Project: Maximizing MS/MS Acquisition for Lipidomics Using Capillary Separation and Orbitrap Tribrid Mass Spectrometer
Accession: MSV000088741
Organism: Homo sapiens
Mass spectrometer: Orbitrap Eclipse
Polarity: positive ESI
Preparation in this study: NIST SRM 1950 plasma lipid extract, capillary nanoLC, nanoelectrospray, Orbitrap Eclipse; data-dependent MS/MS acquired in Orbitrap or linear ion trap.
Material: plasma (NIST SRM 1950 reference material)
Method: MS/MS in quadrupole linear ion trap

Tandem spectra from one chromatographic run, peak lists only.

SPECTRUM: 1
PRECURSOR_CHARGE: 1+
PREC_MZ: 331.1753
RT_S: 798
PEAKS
(56.924,10%)
(66.966,13%)
(81.106,9%)
(83.025,14%)
(91.060,31%)
(94.969,12%)
(97.111,8%)
(98.985,100%)
(108.043,31%)
(117.047,8%)
(121.128,8%)
(146.990,8%)
(149.112,13%)
(175.059,15%)
(176.928,13%)
(215.092,10%)
(225.158,8%)
(228.964,33%)
(271.063,38%)
(275.052,13%)
(285.303,8%)
(313.187,14%)
END

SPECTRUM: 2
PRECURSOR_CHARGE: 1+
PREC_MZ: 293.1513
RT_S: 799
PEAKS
(56.947,24%)
(71.001,2%)
(101.103,3%)
(123.066,15%)
(123.964,8%)
(137.011,3%)
(156.983,2%)
(161.084,42%)
(164.979,17%)
(175.083,11%)
(179.051,6%)
(197.940,2%)
(203.118,35%)
(221.151,100%)
(277.191,6%)
END

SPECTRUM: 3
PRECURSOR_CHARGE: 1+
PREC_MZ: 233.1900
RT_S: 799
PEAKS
(56.913,77%)
(58.988,32%)
(68.989,40%)
(81.117,29%)
(95.063,42%)
(105.064,46%)
(107.131,42%)
(109.025,42%)
(121.050,74%)
(123.084,29%)
(133.117,35%)
(145.162,28%)
(148.963,64%)
(159.060,42%)
(163.120,47%)
(172.997,53%)
(175.061,41%)
(177.014,72%)
(187.004,30%)
(191.058,56%)
(205.061,30%)
(215.087,100%)
END

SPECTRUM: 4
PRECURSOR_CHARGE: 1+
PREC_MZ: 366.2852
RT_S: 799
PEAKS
(57.019,52%)
(58.985,72%)
(83.032,12%)
(85.118,29%)
(88.116,100%)
(89.062,14%)
(101.045,45%)
(102.137,23%)
(109.147,33%)
(117.054,13%)
(123.010,29%)
(138.179,12%)
(157.082,19%)
(202.066,29%)
(242.956,16%)
(245.124,19%)
(277.318,31%)
(305.975,16%)
(310.218,26%)
(313.050,16%)
(331.077,48%)
(348.182,19%)
END

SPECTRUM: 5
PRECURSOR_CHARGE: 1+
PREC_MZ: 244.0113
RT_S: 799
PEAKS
(54.969,80%)
(56.962,8%)
(68.983,7%)
(83.062,100%)
(84.903,11%)
(95.094,7%)
(97.084,6%)
(102.039,6%)
(109.068,6%)
(111.986,7%)
(121.115,7%)
(123.112,6%)
(132.023,5%)
(140.973,9%)
(146.061,6%)
(157.879,5%)
(159.813,19%)
(160.115,16%)
(188.024,11%)
(202.182,8%)
(216.052,17%)
(226.129,20%)
END

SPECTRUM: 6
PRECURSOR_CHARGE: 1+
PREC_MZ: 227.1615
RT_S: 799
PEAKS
(55.015,100%)
(56.949,8%)
(66.958,3%)
(69.042,8%)
(70.961,3%)
(72.943,19%)
(81.060,4%)
(83.026,47%)
(95.106,8%)
(97.134,3%)
(100.138,3%)
(107.116,7%)
(109.142,7%)
(111.035,3%)
(121.040,7%)
(135.114,4%)
(149.024,4%)
(151.072,3%)
(171.057,3%)
(185.101,3%)
(191.220,3%)
(209.115,8%)
END

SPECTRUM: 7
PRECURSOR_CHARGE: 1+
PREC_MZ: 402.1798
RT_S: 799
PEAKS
(72.966,17%)
(98.966,89%)
(99.904,38%)
(148.990,24%)
(150.002,23%)
(167.036,26%)
(171.177,32%)
(185.105,16%)
(221.123,45%)
(222.098,45%)
(224.994,76%)
(225.966,96%)
(226.914,15%)
(239.115,46%)
(240.071,62%)
(295.148,26%)
(296.134,100%)
(299.152,19%)
(299.966,34%)
(313.104,15%)
(314.146,24%)
(385.216,15%)
END

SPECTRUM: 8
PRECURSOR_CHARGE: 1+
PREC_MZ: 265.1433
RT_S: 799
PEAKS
(56.937,100%)
(69.014,38%)
(71.005,20%)
(75.033,30%)
(81.117,29%)
(83.114,26%)
(95.087,51%)
(97.125,18%)
(107.116,35%)
(109.099,30%)
(119.025,18%)
(121.033,34%)
(122.990,27%)
(132.924,77%)
(135.045,43%)
(148.959,33%)
(159.020,30%)
(189.052,22%)
(205.084,28%)
(209.130,31%)
(229.240,39%)
(247.102,40%)
END

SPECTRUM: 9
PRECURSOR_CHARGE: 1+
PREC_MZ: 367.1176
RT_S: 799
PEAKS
(57.013,43%)
(59.000,66%)
(83.099,38%)
(85.003,35%)
(95.037,28%)
(111.143,29%)
(121.052,26%)
(132.990,27%)
(147.007,28%)
(160.979,26%)
(197.021,72%)
(202.074,23%)
(203.014,72%)
(226.026,73%)
(244.005,69%)
(250.992,26%)
(293.166,27%)
(307.224,68%)
(311.084,45%)
(321.279,31%)
(331.239,48%)
(349.260,100%)
END

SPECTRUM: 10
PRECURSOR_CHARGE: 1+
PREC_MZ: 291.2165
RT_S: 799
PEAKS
(56.971,42%)
(71.050,16%)
(81.023,13%)
(85.026,35%)
(95.051,22%)
(105.074,21%)
(107.052,15%)
(109.137,27%)
(121.081,85%)
(123.139,28%)
(133.173,13%)
(147.046,12%)
(148.950,11%)
(164.992,23%)
(175.091,13%)
(197.108,47%)
(212.985,16%)
(217.037,17%)
(245.166,13%)
(249.143,100%)
(255.291,14%)
(273.242,34%)
END

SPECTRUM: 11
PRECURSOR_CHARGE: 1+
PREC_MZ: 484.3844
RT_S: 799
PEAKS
(71.007,2%)
(84.065,2%)
(88.102,100%)
(89.031,11%)
(101.063,3%)
(102.114,6%)
(119.094,2%)
(123.067,5%)
(133.067,15%)
(177.097,4%)
(184.112,4%)
(202.040,6%)
(216.135,6%)
(284.167,2%)
(285.121,10%)
(327.329,3%)
(335.351,2%)
(335.826,4%)
(384.430,4%)
(413.023,4%)
(431.368,3%)
(451.211,2%)
END

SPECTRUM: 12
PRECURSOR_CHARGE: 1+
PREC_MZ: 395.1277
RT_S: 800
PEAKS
(83.049,5%)
(95.073,7%)
(99.022,5%)
(105.065,9%)
(118.998,7%)
(121.004,63%)
(123.048,9%)
(132.995,64%)
(177.009,7%)
(181.016,6%)
(197.050,62%)
(199.161,19%)
(203.098,6%)
(224.996,100%)
(231.045,6%)
(245.028,7%)
(261.129,5%)
(293.121,5%)
(301.115,20%)
(335.118,37%)
(349.052,6%)
(377.308,7%)
END

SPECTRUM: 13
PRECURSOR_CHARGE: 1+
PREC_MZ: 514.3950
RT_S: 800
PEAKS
(56.930,4%)
(69.057,3%)
(71.015,6%)
(74.006,3%)
(83.051,10%)
(85.019,7%)
(88.081,12%)
(89.062,21%)
(100.107,100%)
(102.083,5%)
(116.991,2%)
(119.051,24%)
(123.115,3%)
(132.998,17%)
(135.085,5%)
(177.074,7%)
(215.174,5%)
(285.204,2%)
(371.139,3%)
(479.050,3%)
(496.222,3%)
(497.450,4%)
END

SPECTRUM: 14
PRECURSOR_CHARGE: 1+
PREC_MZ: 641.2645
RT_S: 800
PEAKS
(84.094,6%)
(99.077,7%)
(180.902,14%)
(181.927,7%)
(283.084,8%)
(313.061,19%)
(314.205,13%)
(332.024,8%)
(369.162,23%)
(370.209,32%)
(394.048,8%)
(419.840,11%)
(449.315,7%)
(450.262,12%)
(468.086,10%)
(567.276,7%)
(568.197,59%)
(569.421,7%)
(586.208,9%)
(607.198,8%)
(624.325,100%)
(625.201,7%)
END

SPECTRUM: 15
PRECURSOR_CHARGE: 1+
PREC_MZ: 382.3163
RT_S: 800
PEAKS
(57.010,12%)
(58.918,100%)
(69.084,6%)
(84.022,6%)
(85.087,12%)
(87.046,11%)
(88.002,11%)
(95.074,7%)
(122.986,6%)
(132.980,10%)
(150.974,6%)
(166.004,6%)
(173.010,7%)
(175.067,9%)
(186.058,7%)
(199.206,6%)
(214.001,6%)
(240.941,11%)
(308.099,6%)
(322.315,6%)
(364.130,8%)
(365.276,9%)
END

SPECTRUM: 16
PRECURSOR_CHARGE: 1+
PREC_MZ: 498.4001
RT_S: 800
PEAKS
(56.982,2%)
(70.988,4%)
(82.999,3%)
(85.113,5%)
(89.080,9%)
(97.043,3%)
(100.084,9%)
(102.103,100%)
(119.145,4%)
(123.128,5%)
(133.130,10%)
(177.174,6%)
(202.103,5%)
(215.177,3%)
(245.087,3%)
(283.169,9%)
(284.224,4%)
(378.907,3%)
(391.393,2%)
(413.490,3%)
(421.212,4%)
(452.340,2%)
END

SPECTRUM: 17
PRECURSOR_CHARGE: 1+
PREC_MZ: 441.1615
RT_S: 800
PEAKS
(58.917,22%)
(88.094,100%)
(99.029,50%)
(99.993,19%)
(102.023,47%)
(119.092,53%)
(120.146,16%)
(123.152,48%)
(143.009,19%)
(184.087,19%)
(185.224,12%)
(202.134,28%)
(216.094,43%)
(234.141,13%)
(284.281,14%)
(285.109,33%)
(334.729,16%)
(335.176,53%)
(353.040,18%)
(357.166,14%)
(371.240,13%)
(389.351,28%)
END

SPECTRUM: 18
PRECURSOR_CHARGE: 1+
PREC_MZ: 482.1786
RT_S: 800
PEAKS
(80.955,22%)
(82.966,29%)
(86.116,100%)
(97.079,21%)
(109.020,38%)
(123.151,20%)
(133.015,30%)
(148.914,20%)
(161.175,18%)
(164.938,21%)
(184.138,30%)
(195.185,20%)
(211.151,26%)
(227.204,19%)
(261.229,24%)
(342.107,21%)
(405.209,94%)
(433.326,23%)
(447.103,24%)
(463.899,20%)
(464.359,19%)
(465.320,19%)
END

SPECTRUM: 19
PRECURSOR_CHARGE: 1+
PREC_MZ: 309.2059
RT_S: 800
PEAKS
(56.928,45%)
(59.029,100%)
(83.100,13%)
(84.966,55%)
(95.059,14%)
(109.084,17%)
(114.996,57%)
(121.118,12%)
(123.000,46%)
(133.087,10%)
(137.072,11%)
(161.007,11%)
(164.969,14%)
(175.041,24%)
(179.031,17%)
(193.195,11%)
(197.032,16%)
(203.038,13%)
(207.054,21%)
(221.183,55%)
(253.096,18%)
(291.090,12%)
END

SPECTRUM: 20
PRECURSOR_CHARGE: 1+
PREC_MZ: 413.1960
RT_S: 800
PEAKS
(81.033,11%)
(83.057,5%)
(85.000,8%)
(100.078,6%)
(101.103,6%)
(111.083,18%)
(115.057,12%)
(119.043,96%)
(120.941,6%)
(123.103,6%)
(129.051,10%)
(133.024,100%)
(135.062,16%)
(151.004,6%)
(170.989,6%)
(183.965,5%)
(279.066,8%)
(301.229,13%)
(307.144,5%)
(367.138,5%)
(395.129,9%)
(413.191,91%)
END

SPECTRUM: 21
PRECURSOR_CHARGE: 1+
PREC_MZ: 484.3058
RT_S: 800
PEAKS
(71.040,3%)
(81.111,4%)
(85.121,4%)
(86.097,3%)
(88.008,100%)
(88.991,6%)
(102.134,8%)
(118.983,5%)
(123.099,8%)
(133.104,9%)
(177.110,3%)
(184.067,5%)
(202.189,7%)
(216.030,6%)
(285.206,9%)
(334.821,4%)
(335.191,3%)
(384.330,3%)
(391.762,3%)
(392.349,2%)
(412.805,8%)
(413.469,3%)
END

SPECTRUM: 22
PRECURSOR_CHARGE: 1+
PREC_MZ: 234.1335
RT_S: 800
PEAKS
(42.954,12%)
(54.916,15%)
(56.979,15%)
(71.075,7%)
(83.063,8%)
(88.899,8%)
(93.023,5%)
(99.066,6%)
(101.128,11%)
(104.992,5%)
(111.079,57%)
(116.974,6%)
(122.093,5%)
(129.075,11%)
(150.019,7%)
(155.007,80%)
(173.015,100%)
(199.016,11%)
(205.973,7%)
(215.990,7%)
(217.134,69%)
(219.095,6%)
END

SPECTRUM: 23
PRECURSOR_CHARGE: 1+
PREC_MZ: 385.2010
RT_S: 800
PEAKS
(72.933,15%)
(91.091,14%)
(99.037,9%)
(102.132,7%)
(119.047,28%)
(123.071,4%)
(133.148,4%)
(148.958,18%)
(166.986,14%)
(202.101,5%)
(221.088,33%)
(225.071,100%)
(226.971,16%)
(229.002,3%)
(239.074,47%)
(281.013,4%)
(283.068,2%)
(285.257,5%)
(295.067,13%)
(298.973,25%)
(313.123,5%)
(385.204,22%)
END

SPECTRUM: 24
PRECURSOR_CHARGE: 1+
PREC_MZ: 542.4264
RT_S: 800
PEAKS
(83.109,21%)
(85.012,38%)
(86.985,15%)
(89.082,76%)
(119.099,15%)
(123.092,18%)
(131.036,16%)
(133.045,100%)
(177.065,34%)
(194.127,15%)
(195.187,16%)
(202.161,26%)
(221.057,21%)
(239.297,18%)
(243.127,15%)
(256.767,22%)
(327.147,67%)
(471.208,23%)
(482.341,18%)
(489.376,23%)
(500.009,30%)
(524.221,15%)
END

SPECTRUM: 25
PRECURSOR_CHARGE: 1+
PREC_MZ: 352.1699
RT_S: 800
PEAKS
(56.971,4%)
(57.992,4%)
(71.008,5%)
(73.965,5%)
(81.055,6%)
(85.046,4%)
(95.026,4%)
(99.058,72%)
(101.038,4%)
(102.061,5%)
(123.023,22%)
(124.077,35%)
(136.028,6%)
(136.980,4%)
(138.026,100%)
(145.081,5%)
(164.081,10%)
(171.056,6%)
(195.057,9%)
(202.186,11%)
(317.352,4%)
(334.148,4%)
END

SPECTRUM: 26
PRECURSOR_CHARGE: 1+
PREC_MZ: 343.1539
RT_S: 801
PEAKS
(56.981,6%)
(72.999,5%)
(81.000,7%)
(82.960,9%)
(91.005,20%)
(95.102,6%)
(99.011,6%)
(105.002,57%)
(121.003,5%)
(123.087,8%)
(133.028,5%)
(145.115,7%)
(149.022,5%)
(162.994,100%)
(186.951,5%)
(202.012,6%)
(231.059,5%)
(282.971,5%)
(283.328,5%)
(286.965,7%)
(325.096,10%)
(327.005,11%)
END

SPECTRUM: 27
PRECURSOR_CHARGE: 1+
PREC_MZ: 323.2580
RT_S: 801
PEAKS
(57.013,64%)
(58.903,29%)
(71.078,31%)
(81.007,47%)
(83.120,35%)
(94.985,59%)
(97.051,38%)
(99.042,32%)
(109.035,40%)
(111.078,36%)
(121.111,33%)
(123.087,100%)
(131.094,32%)
(133.001,41%)
(147.111,27%)
(149.009,39%)
(212.981,26%)
(229.099,27%)
(249.238,30%)
(277.172,40%)
(295.058,28%)
(305.179,91%)
END

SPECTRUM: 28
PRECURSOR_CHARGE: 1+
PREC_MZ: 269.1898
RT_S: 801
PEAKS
(56.966,28%)
(67.052,7%)
(69.036,43%)
(71.017,12%)
(81.102,18%)
(83.056,22%)
(84.960,14%)
(95.039,23%)
(99.024,100%)
(107.104,10%)
(109.098,41%)
(121.074,17%)
(123.110,33%)
(135.089,12%)
(137.146,17%)
(149.097,14%)
(151.069,9%)
(163.101,10%)
(191.083,10%)
(209.030,9%)
(213.119,12%)
(251.039,14%)
END

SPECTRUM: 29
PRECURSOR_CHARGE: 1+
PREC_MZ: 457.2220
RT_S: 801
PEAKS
(58.964,6%)
(87.954,3%)
(95.069,4%)
(102.120,17%)
(103.108,5%)
(119.079,100%)
(123.140,9%)
(124.020,3%)
(133.173,8%)
(168.106,5%)
(246.038,7%)
(257.212,3%)
(285.108,3%)
(303.092,4%)
(323.070,4%)
(357.088,4%)
(383.347,4%)
(397.135,4%)
(403.099,3%)
(415.083,3%)
(439.356,13%)
(457.224,76%)
END

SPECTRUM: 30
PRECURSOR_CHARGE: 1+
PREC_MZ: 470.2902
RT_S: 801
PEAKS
(56.926,14%)
(71.060,38%)
(87.014,17%)
(88.100,30%)
(88.983,100%)
(95.101,21%)
(117.023,15%)
(119.048,58%)
(132.972,44%)
(142.054,23%)
(169.128,23%)
(175.046,14%)
(184.186,31%)
(283.162,19%)
(285.107,15%)
(305.259,19%)
(327.303,33%)
(329.243,30%)
(410.032,15%)
(417.236,35%)
(452.221,30%)
(453.186,34%)
END

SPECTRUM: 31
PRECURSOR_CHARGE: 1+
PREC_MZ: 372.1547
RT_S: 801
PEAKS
(60.091,24%)
(71.094,23%)
(72.989,69%)
(73.985,23%)
(91.060,51%)
(100.059,20%)
(100.984,52%)
(101.985,21%)
(111.025,83%)
(112.068,25%)
(119.077,73%)
(123.041,20%)
(129.022,86%)
(130.070,44%)
(135.992,19%)
(147.026,26%)
(284.056,29%)
(284.900,20%)
(286.022,100%)
(302.042,22%)
(314.244,47%)
(356.111,36%)
END

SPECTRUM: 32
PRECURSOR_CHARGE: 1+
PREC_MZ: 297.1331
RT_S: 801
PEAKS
(54.975,29%)
(57.046,28%)
(68.986,15%)
(71.076,11%)
(81.049,19%)
(91.042,27%)
(95.061,14%)
(109.139,14%)
(121.082,11%)
(123.144,11%)
(133.065,66%)
(135.011,12%)
(225.082,44%)
(226.186,12%)
(227.051,83%)
(240.992,26%)
(261.183,11%)
(265.043,18%)
(266.991,20%)
(279.235,27%)
(281.050,86%)
(283.024,100%)
END

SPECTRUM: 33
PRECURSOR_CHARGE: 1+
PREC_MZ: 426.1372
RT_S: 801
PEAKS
(69.037,18%)
(70.970,19%)
(73.953,19%)
(87.973,17%)
(89.059,21%)
(101.076,28%)
(123.119,21%)
(133.127,41%)
(177.024,21%)
(202.044,19%)
(228.989,100%)
(271.183,89%)
(283.091,18%)
(284.036,23%)
(285.162,19%)
(288.750,17%)
(349.154,36%)
(354.227,18%)
(385.371,19%)
(391.113,41%)
(408.248,25%)
(409.340,21%)
END

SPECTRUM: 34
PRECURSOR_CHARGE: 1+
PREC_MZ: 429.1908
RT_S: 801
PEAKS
(68.917,5%)
(71.077,5%)
(73.038,15%)
(80.969,4%)
(91.104,15%)
(98.971,38%)
(119.110,36%)
(123.052,7%)
(133.038,100%)
(139.172,8%)
(148.966,16%)
(167.082,10%)
(185.049,6%)
(203.161,26%)
(204.089,29%)
(205.035,11%)
(208.930,9%)
(225.042,5%)
(340.991,15%)
(358.280,5%)
(359.003,54%)
(411.220,8%)
END

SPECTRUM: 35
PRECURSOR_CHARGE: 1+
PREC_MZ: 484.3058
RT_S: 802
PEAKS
(70.957,4%)
(88.085,100%)
(102.109,38%)
(119.083,12%)
(123.135,13%)
(133.103,8%)
(134.039,4%)
(138.159,4%)
(165.002,8%)
(177.225,7%)
(184.134,48%)
(202.139,24%)
(271.257,4%)
(284.219,12%)
(285.213,4%)
(302.143,11%)
(324.274,5%)
(345.262,4%)
(363.052,5%)
(385.194,10%)
(449.008,5%)
(467.370,4%)
END

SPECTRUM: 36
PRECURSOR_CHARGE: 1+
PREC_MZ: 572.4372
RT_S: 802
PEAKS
(70.949,23%)
(82.989,10%)
(85.035,40%)
(88.119,6%)
(89.107,72%)
(102.079,14%)
(109.107,27%)
(119.095,20%)
(122.948,8%)
(133.041,74%)
(155.104,23%)
(157.088,6%)
(158.146,6%)
(173.080,12%)
(177.047,34%)
(273.169,7%)
(283.200,6%)
(302.966,7%)
(372.275,10%)
(383.180,100%)
(472.516,7%)
(555.338,10%)
END

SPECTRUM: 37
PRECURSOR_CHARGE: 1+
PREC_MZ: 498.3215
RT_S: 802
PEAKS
(94.930,5%)
(100.130,12%)
(102.083,100%)
(103.112,16%)
(119.076,5%)
(122.980,16%)
(124.124,5%)
(133.015,7%)
(164.851,6%)
(165.171,5%)
(177.126,6%)
(202.075,11%)
(216.031,16%)
(240.212,5%)
(284.095,8%)
(285.099,10%)
(392.230,14%)
(422.138,11%)
(428.217,7%)
(450.955,6%)
(453.054,5%)
(485.355,5%)
END

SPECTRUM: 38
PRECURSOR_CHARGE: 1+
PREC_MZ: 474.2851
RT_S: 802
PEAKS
(59.929,39%)
(74.050,10%)
(83.113,5%)
(88.031,4%)
(95.019,7%)
(97.061,4%)
(102.045,5%)
(119.125,100%)
(123.072,12%)
(129.114,7%)
(133.121,14%)
(135.102,19%)
(147.116,6%)
(216.009,16%)
(255.081,5%)
(260.065,9%)
(299.150,6%)
(403.138,7%)
(424.183,5%)
(439.023,5%)
(455.962,5%)
(456.842,5%)
END

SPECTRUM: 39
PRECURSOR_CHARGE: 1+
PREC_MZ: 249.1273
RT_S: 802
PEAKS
(56.970,55%)
(58.934,22%)
(81.113,24%)
(90.992,21%)
(95.012,34%)
(105.009,37%)
(109.046,44%)
(118.088,36%)
(121.015,23%)
(123.130,19%)
(133.138,28%)
(135.027,35%)
(137.003,21%)
(143.029,29%)
(147.052,23%)
(160.983,100%)
(189.168,26%)
(193.068,95%)
(203.142,22%)
(207.129,21%)
(231.134,41%)
(234.082,39%)
END

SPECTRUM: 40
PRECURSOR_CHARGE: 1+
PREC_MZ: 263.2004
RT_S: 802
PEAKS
(54.938,16%)
(56.951,37%)
(68.885,24%)
(70.973,14%)
(80.962,28%)
(83.015,20%)
(84.912,14%)
(95.072,51%)
(109.060,39%)
(111.037,17%)
(118.925,17%)
(121.124,15%)
(123.084,38%)
(132.991,100%)
(135.082,27%)
(137.044,15%)
(161.087,21%)
(165.062,16%)
(175.117,16%)
(203.168,18%)
(207.174,18%)
(221.122,32%)
END

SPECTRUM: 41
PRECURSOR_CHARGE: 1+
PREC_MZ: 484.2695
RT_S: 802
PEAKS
(70.966,3%)
(80.980,4%)
(85.095,5%)
(86.049,4%)
(88.058,100%)
(88.999,10%)
(102.095,8%)
(119.054,4%)
(123.112,9%)
(133.091,8%)
(177.149,3%)
(184.123,9%)
(202.060,10%)
(216.136,8%)
(284.049,3%)
(285.068,11%)
(327.241,3%)
(334.692,4%)
(379.387,3%)
(392.159,3%)
(412.746,7%)
(467.362,3%)
END

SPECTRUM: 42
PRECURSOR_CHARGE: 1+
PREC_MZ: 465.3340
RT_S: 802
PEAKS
(73.021,3%)
(81.031,4%)
(119.108,5%)
(123.064,4%)
(133.015,7%)
(141.148,5%)
(142.106,5%)
(156.930,3%)
(184.079,17%)
(227.072,3%)
(238.116,5%)
(273.068,3%)
(277.130,3%)
(293.268,3%)
(335.258,5%)
(360.924,4%)
(361.900,10%)
(405.196,5%)
(429.341,6%)
(432.092,8%)
(447.241,7%)
(465.338,100%)
END

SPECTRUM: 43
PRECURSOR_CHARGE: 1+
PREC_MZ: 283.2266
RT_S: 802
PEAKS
(54.932,11%)
(88.013,35%)
(142.053,100%)
END

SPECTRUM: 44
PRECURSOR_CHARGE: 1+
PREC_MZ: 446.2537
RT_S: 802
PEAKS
(70.986,5%)
(73.055,15%)
(74.020,3%)
(91.075,10%)
(99.025,100%)
(102.133,5%)
(119.097,37%)
(133.067,4%)
(135.032,10%)
(148.989,11%)
(150.061,6%)
(185.083,4%)
(202.100,4%)
(203.154,10%)
(204.011,15%)
(205.127,5%)
(326.002,4%)
(340.792,3%)
(341.136,5%)
(341.953,12%)
(358.953,17%)
(360.042,44%)
END

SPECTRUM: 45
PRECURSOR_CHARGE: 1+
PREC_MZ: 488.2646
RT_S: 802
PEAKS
(56.897,2%)
(68.928,3%)
(74.073,59%)
(89.079,3%)
(102.022,3%)
(111.054,3%)
(119.099,100%)
(123.090,3%)
(127.160,3%)
(129.098,4%)
(133.005,4%)
(135.068,19%)
(281.270,5%)
(319.026,2%)
(429.120,2%)
(453.257,2%)
(470.369,3%)
(471.180,3%)
END

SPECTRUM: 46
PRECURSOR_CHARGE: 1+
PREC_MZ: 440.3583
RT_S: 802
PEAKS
(56.970,46%)
(58.928,57%)
(71.029,35%)
(89.110,54%)
(102.068,17%)
(119.063,39%)
(123.033,20%)
(133.110,100%)
(157.136,15%)
(164.044,19%)
(173.122,12%)
(174.928,18%)
(177.044,26%)
(184.054,29%)
(195.078,13%)
(202.103,12%)
(239.012,15%)
(283.263,44%)
(345.300,19%)
(387.654,17%)
(422.145,18%)
(423.291,39%)
END

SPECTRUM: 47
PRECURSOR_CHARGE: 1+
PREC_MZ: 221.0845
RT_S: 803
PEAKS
(54.915,4%)
(56.994,8%)
(69.029,4%)
(73.013,19%)
(75.023,7%)
(91.100,19%)
(93.105,11%)
(95.076,5%)
(105.061,4%)
(107.132,4%)
(109.077,4%)
(121.068,7%)
(145.065,5%)
(148.995,100%)
(163.077,5%)
(167.109,5%)
(177.098,8%)
(181.087,7%)
(205.243,4%)
(208.054,4%)
(209.001,19%)
(210.874,4%)
END

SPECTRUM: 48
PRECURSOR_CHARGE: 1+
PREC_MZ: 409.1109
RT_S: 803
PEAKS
(56.978,6%)
(71.097,6%)
(95.092,10%)
(123.017,10%)
(139.114,8%)
(163.167,7%)
(165.003,8%)
(197.102,10%)
(229.007,100%)
(247.054,10%)
(270.996,63%)
(289.271,7%)
(317.052,10%)
(349.033,8%)
(351.091,16%)
(355.177,9%)
(356.334,8%)
(363.214,17%)
(373.220,9%)
(374.084,6%)
(381.107,10%)
(391.137,20%)
END

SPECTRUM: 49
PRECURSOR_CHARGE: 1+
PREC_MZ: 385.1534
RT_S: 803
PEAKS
(72.981,20%)
(82.999,11%)
(91.029,13%)
(148.951,27%)
(161.847,20%)
(167.028,19%)
(175.060,26%)
(221.073,18%)
(223.067,36%)
(225.074,66%)
(225.977,27%)
(227.035,100%)
(228.911,11%)
(239.026,24%)
(241.035,46%)
(283.104,15%)
(297.234,11%)
(298.149,15%)
(299.114,20%)
(301.097,23%)
(331.117,69%)
(369.170,21%)
END

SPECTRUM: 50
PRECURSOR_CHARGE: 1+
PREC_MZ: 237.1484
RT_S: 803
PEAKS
(56.991,100%)
(58.965,34%)
(69.064,33%)
(83.018,56%)
(95.020,51%)
(97.115,36%)
(105.046,41%)
(107.039,44%)
(109.112,57%)
(111.108,40%)
(121.152,54%)
(125.071,49%)
(133.143,61%)
(135.032,59%)
(137.097,47%)
(152.973,37%)
(181.093,75%)
(191.130,34%)
(195.093,51%)
(209.112,41%)
(219.066,76%)
(220.079,40%)
END

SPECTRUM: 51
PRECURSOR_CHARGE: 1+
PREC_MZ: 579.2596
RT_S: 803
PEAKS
(119.118,10%)
(122.987,4%)
(131.120,4%)
(133.090,100%)
(134.018,3%)
(135.002,2%)
(149.089,3%)
(151.135,3%)
(201.970,2%)
(242.969,5%)
(261.005,3%)
(279.042,6%)
(288.263,3%)
(294.828,2%)
(306.043,2%)
(347.413,3%)
(411.097,6%)
(429.017,3%)
(475.043,2%)
(519.310,3%)
(531.102,2%)
(561.196,5%)
END

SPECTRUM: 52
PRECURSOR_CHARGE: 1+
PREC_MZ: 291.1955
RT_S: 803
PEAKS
(56.978,51%)
(71.043,19%)
(81.023,16%)
(89.000,23%)
(95.065,27%)
(104.948,18%)
(107.042,17%)
(109.113,44%)
(121.087,100%)
(123.032,51%)
(135.140,15%)
(137.130,14%)
(151.066,16%)
(165.053,16%)
(175.177,18%)
(197.112,51%)
(203.133,17%)
(213.112,15%)
(217.065,14%)
(249.131,92%)
(255.210,33%)
(273.146,43%)
END

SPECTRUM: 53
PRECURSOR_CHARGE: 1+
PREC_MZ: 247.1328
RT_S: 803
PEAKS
(56.971,22%)
(68.984,9%)
(70.986,10%)
(80.948,11%)
(95.020,14%)
(108.994,11%)
(119.092,16%)
(121.063,15%)
(123.073,10%)
(131.041,9%)
(133.063,11%)
(145.122,9%)
(149.035,11%)
(158.912,12%)
(163.094,16%)
(173.077,9%)
(177.167,14%)
(187.096,9%)
(189.116,16%)
(219.056,35%)
(229.126,21%)
(247.132,100%)
END

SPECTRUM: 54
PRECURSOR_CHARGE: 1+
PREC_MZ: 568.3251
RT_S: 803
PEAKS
(86.104,12%)
(104.074,45%)
(123.059,10%)
(136.069,22%)
(167.135,9%)
(184.087,100%)
(202.196,13%)
(216.133,59%)
(256.079,16%)
(284.208,11%)
(285.278,17%)
(298.206,14%)
(299.013,13%)
(312.040,14%)
(323.281,9%)
(368.158,25%)
(412.090,16%)
(423.346,11%)
(486.190,14%)
(501.198,10%)
(515.265,16%)
(550.289,23%)
END

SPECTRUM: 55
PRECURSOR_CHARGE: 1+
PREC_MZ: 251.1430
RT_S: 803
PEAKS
(56.988,22%)
(58.910,100%)
(83.016,8%)
(95.052,21%)
(99.000,28%)
(105.048,20%)
(107.037,9%)
(109.077,7%)
(120.040,10%)
(121.056,11%)
(123.114,8%)
(133.059,69%)
(135.025,8%)
(145.053,6%)
(149.020,36%)
(152.990,9%)
(167.039,7%)
(191.240,11%)
(195.106,12%)
(209.142,9%)
(218.037,7%)
(233.182,20%)
END

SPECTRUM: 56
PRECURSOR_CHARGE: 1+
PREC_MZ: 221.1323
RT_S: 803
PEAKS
(42.915,3%)
(57.017,27%)
(72.964,37%)
(91.078,90%)
(95.054,9%)
(105.064,19%)
(109.082,3%)
(119.086,3%)
(121.123,3%)
(123.118,3%)
(128.078,10%)
(133.114,4%)
(137.098,19%)
(143.061,100%)
(147.141,3%)
(151.036,5%)
(161.076,13%)
(165.010,19%)
(175.081,6%)
(179.106,23%)
(192.112,3%)
(193.132,9%)
END

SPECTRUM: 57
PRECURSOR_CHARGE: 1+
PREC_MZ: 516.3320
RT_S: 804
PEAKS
(85.045,6%)
(100.047,3%)
(102.118,100%)
(104.139,8%)
(119.109,25%)
(135.105,4%)
(184.033,14%)
(415.187,5%)
(498.253,3%)
END

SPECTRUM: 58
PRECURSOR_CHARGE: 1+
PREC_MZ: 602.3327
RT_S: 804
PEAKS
(110.991,4%)
(119.068,100%)
(120.093,33%)
(122.987,2%)
(128.985,2%)
(133.112,4%)
(189.053,3%)
(299.130,2%)
(586.289,15%)
END

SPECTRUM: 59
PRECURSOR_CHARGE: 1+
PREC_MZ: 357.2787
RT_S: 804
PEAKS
(72.996,77%)
(80.970,75%)
(90.977,100%)
(95.058,56%)
(107.102,54%)
(121.160,71%)
(123.129,83%)
(135.096,97%)
(147.165,64%)
(149.091,90%)
(161.115,79%)
(163.103,65%)
(189.062,67%)
(195.098,56%)
(201.215,60%)
(215.145,83%)
(221.063,58%)
(247.174,87%)
(261.208,63%)
(275.076,62%)
(286.945,70%)
(339.222,74%)
END

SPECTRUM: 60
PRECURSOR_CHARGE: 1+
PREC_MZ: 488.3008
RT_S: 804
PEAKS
(74.000,62%)
(83.020,2%)
(102.122,3%)
(111.079,2%)
(119.059,100%)
(123.162,3%)
(127.135,2%)
(128.965,3%)
(133.063,5%)
(135.075,14%)
(184.173,2%)
(186.082,2%)
(203.055,2%)
(281.280,2%)
(415.308,5%)
(429.343,2%)
(471.305,2%)
END

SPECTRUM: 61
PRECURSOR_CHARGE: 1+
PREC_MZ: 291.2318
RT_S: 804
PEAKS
(56.963,46%)
(70.965,19%)
(89.056,20%)
(95.022,25%)
(105.027,22%)
(107.087,15%)
(109.092,32%)
(121.070,100%)
(123.027,39%)
(135.110,13%)
(149.025,15%)
(158.997,18%)
(161.003,12%)
(165.045,13%)
(175.075,34%)
(196.942,40%)
(199.115,20%)
(213.094,21%)
(217.107,24%)
(245.153,12%)
(249.147,88%)
(273.193,45%)
END

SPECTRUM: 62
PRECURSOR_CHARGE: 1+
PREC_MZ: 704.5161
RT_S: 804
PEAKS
(71.019,23%)
(73.082,8%)
(83.062,14%)
(89.044,100%)
(117.144,29%)
(133.028,95%)
(174.969,10%)
(176.951,20%)
(229.185,15%)
(254.098,8%)
(273.207,11%)
(312.252,10%)
(336.147,7%)
(340.975,7%)
(369.129,13%)
(507.260,8%)
(549.408,6%)
(581.346,8%)
(640.262,9%)
(644.951,7%)
(669.461,9%)
(704.522,59%)
END

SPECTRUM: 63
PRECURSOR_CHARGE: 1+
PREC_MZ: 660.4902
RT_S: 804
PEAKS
(71.074,28%)
(73.017,10%)
(83.092,9%)
(85.112,38%)
(89.104,100%)
(116.959,21%)
(133.099,88%)
(175.191,7%)
(177.136,31%)
(179.070,6%)
(221.108,6%)
(223.152,8%)
(229.163,7%)
(336.981,5%)
(586.206,19%)
(593.483,6%)
(593.983,6%)
(600.222,5%)
(603.635,5%)
(640.910,7%)
(642.284,21%)
(643.641,11%)
END
